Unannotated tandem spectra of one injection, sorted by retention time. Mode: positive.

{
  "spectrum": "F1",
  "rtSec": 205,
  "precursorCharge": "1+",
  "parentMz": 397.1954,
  "mz_array": [113.021, 212.089, 326.157, 397.195],
  "intensity_array": [2, 20, 68, 100]
}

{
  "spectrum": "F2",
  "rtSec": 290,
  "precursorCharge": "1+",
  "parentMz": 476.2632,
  "mz_array": [119.086, 135.081, 186.150, 305.007],
  "intensity_array": [100, 28, 11, 3]
}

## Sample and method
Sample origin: Bacillus cereus
MS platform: Q Exactive
Preparation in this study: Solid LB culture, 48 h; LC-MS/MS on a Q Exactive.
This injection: medium: LB agar; strain: AH187; genotype: tasA mutant; time: 48 h
Title: Baccereus
Tags: Bacillus cereus mutants
Repository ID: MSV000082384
